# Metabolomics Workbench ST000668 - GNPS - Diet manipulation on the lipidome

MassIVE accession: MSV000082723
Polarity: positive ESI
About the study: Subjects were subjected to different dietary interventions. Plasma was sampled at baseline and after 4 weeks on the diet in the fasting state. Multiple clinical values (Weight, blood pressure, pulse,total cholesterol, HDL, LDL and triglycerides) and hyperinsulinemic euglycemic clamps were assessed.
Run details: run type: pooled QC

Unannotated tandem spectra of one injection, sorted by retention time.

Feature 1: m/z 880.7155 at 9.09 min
MZ	880.7188	876.6830	867.7001	786.5970	184.0723	836.2334	841.7209	836.6274	646.6448	817.6072	549.4877	877.2678	789.6111	598.4930
Abund	999	262	231	182	116	82	33	23	15	12	12	11	9	8

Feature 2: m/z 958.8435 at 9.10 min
MZ	893.7172	933.7896	933.7048	880.7239	88.1126	898.7509
Abund	999	226	82	81	34	32

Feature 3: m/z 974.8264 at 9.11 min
MZ	893.7158	958.8223	974.8235	933.7882	958.7122	933.7047	880.7360	923.7639	604.5295
Abund	999	717	341	216	87	87	64	39	34

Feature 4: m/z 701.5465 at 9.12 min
MZ	369.3510	701.5459	696.5881	686.5532	686.6373	333.2020	311.2204	293.2104	161.1313
Abund	999	932	414	175	118	51	49	47	33

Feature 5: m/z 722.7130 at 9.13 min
MZ	701.5443	369.3503	696.5880	333.2028	686.5547	722.7089	686.6393	59.0626
Abund	999	385	235	90	82	79	75	73

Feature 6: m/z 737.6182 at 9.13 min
MZ	737.6160	724.6221	701.5441	369.3506	722.6225	59.0625	696.5882	722.7062	686.5563	397.3816	686.6353	333.2029	370.3557
Abund	999	752	710	279	250	201	160	97	73	54	51	43	23

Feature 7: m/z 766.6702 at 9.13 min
MZ	766.6690	737.6162	724.6248	701.5441	88.1130	722.6287	369.3513	696.5899	722.7147	686.5514	737.7583	397.3810	102.1286
Abund	999	645	319	302	251	98	82	71	31	25	25	24	22

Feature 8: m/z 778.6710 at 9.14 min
MZ	766.6679	737.6172	724.6241	701.5433	778.6617	369.3511	722.6232	766.5836	743.6222	696.5934
Abund	999	450	228	201	115	60	58	56	50	37

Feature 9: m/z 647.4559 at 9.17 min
MZ	647.4575	369.3505	645.5567	279.2307	478.3878	367.3344	391.2833	441.2904	149.0223	359.2928	492.4023	277.2141	161.1323	147.1163	347.1761	371.2942	370.3519	279.1575
Abund	999	324	92	52	48	47	32	25	19	17	16	14	14	14	13	12	10	10

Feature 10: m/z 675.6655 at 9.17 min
MZ	640.6263	360.3512	369.3510	675.6625	671.5745	647.4546	647.5701
Abund	999	182	119	111	97	61	34

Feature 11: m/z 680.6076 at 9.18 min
MZ	640.6270	369.3504	360.3510	675.6594	645.5579	671.5754	367.3347
Abund	999	192	184	80	51	35	33

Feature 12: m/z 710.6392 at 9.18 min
MZ	680.6201	369.3517	710.6392	640.6271	692.6315	367.3370	647.5718	360.3522	645.5577	675.6616	493.4236	521.4523	411.3468	465.3936	671.5773
Abund	999	985	770	581	151	87	62	58	55	45	38	37	34	33	32

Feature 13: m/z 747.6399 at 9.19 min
MZ	369.3507	747.6353	734.6389	59.0627	710.6373	680.6171	730.6093	716.6306	734.5683	695.5723	640.6296	184.0732	692.6317	575.5087	671.5690
Abund	999	730	678	250	134	115	101	96	78	70	54	45	42	36	34

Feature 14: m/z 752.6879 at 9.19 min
MZ	752.6910	747.6394	88.1131	369.3508	734.6392	710.6426	680.6238	730.6109	716.6285	734.5599	695.5779	640.6215	721.6158	747.5385	692.6346
Abund	999	706	624	474	444	115	75	60	57	55	45	29	28	27	22

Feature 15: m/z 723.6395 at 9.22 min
MZ	711.5664	723.6362	59.0627	343.2246	370.3541
Abund	999	716	149	54	33

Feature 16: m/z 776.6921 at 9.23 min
MZ	758.5671	776.6878	88.1127	184.0723	735.6480	735.5668	723.6339
Abund	999	659	249	171	106	52	49

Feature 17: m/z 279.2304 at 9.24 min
MZ	177.0406	149.0215	195.0199	98.9745	237.0676	177.0075	219.0533	67.0541	95.0886	201.0425	195.0512	116.9851	158.9952	159.0357	134.9969	237.0980	195.0756	137.1308
Abund	999	940	730	682	456	433	388	348	318	315	310	240	224	224	206	137	124	121

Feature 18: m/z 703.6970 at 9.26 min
MZ	687.5662	703.6956	369.3499	319.2235	682.6234
Abund	999	355	100	61	55

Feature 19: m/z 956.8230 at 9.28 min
MZ	895.7364	912.7589	613.4799	877.7245	615.4952	601.5152	855.7379	575.4984	577.5164	890.7755	277.2159	599.4987	603.5314	573.4868	621.4861	597.4804	837.7266	595.4722
Abund	999	876	560	535	493	489	483	259	176	135	118	117	84	75	75	45	38	37

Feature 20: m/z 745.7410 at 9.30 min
MZ	643.6365	736.6459	439.3777	575.5031	88.1134	463.3782	660.6602	745.7397	369.3516	678.6726	437.3623	642.6391	491.4142	547.4690	736.5699	673.5823	641.6274	519.4406
Abund	999	666	180	161	145	122	115	114	97	93	79	70	68	65	62	58	58	51

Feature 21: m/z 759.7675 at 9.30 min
MZ	643.6368	736.6444	184.0725	439.3766	660.6635	463.3767	575.5032	678.6746	369.3506	745.7358	642.6370	673.5877	437.3632	661.5593	491.4102	185.0740	736.5760	745.5848
Abund	999	791	399	155	146	134	130	126	90	89	86	73	68	65	64	60	59	58

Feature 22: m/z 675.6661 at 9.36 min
MZ	640.6247	360.3511	675.6630	642.2787	658.6373
Abund	999	539	204	75	51

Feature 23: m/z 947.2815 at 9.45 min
MZ	906.2566	947.2832	906.7332	429.0872	355.0688	59.0625	359.0294
Abund	999	744	249	120	73	44	32

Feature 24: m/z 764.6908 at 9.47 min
MZ	764.6884	750.6735	102.1292
Abund	999	292	212

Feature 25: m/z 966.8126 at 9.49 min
MZ	764.6882	966.8065	774.6683	931.7689	603.5308	649.5119	750.6722	629.5452	577.5172
Abund	999	623	605	489	114	67	51	47	34

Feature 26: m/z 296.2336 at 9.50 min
MZ	277.2145	179.1418	278.2184	151.1107	135.1134	180.1469	161.1303	133.0998	136.1232	147.1201	259.2069	177.1259	241.1952	135.0804	152.1195	235.1676	149.1346	277.2380
Abund	999	683	307	216	192	149	128	124	94	91	91	88	82	81	78	71	61	55

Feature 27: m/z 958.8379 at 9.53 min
MZ	897.7492	958.8333	615.4953	914.7729	603.5318	879.7390	577.5156	871.7307	277.2152	888.7654	617.5126	613.4814	88.1128	623.4989	597.4877	721.6198	589.4797
Abund	999	867	840	699	339	219	163	108	97	73	63	50	48	40	39	38	33

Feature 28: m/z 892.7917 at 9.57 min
MZ	892.7851	864.7328	857.7559	591.4942	601.5145	579.5288	577.5170	875.7568	743.6141	573.4846	565.4820	619.5190	593.5043	592.4993	618.5154	847.7341	551.5003	261.2208
Abund	999	743	457	214	163	139	138	124	114	95	92	87	75	65	60	59	57	56

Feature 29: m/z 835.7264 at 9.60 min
MZ	835.7385	576.5053	604.5356	776.5916	575.5016	652.5973	184.0721	603.5306	88.1127	548.4731	550.4890	578.5184	547.4697	715.4579	818.6896	549.4907	577.5139	524.4737
Abund	999	323	219	201	140	104	76	72	71	64	56	38	32	31	28	24	23	23

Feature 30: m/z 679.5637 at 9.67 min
MZ	492.4015	436.3393	251.0478	353.2115	391.2864	149.0241	623.4974	419.2322	307.1037	363.1606	241.0782	167.0352	492.3174	271.2640	363.1786	297.1478	59.0622	57.0705
Abund	999	495	450	445	375	358	325	291	249	248	221	184	158	156	135	123	36	36
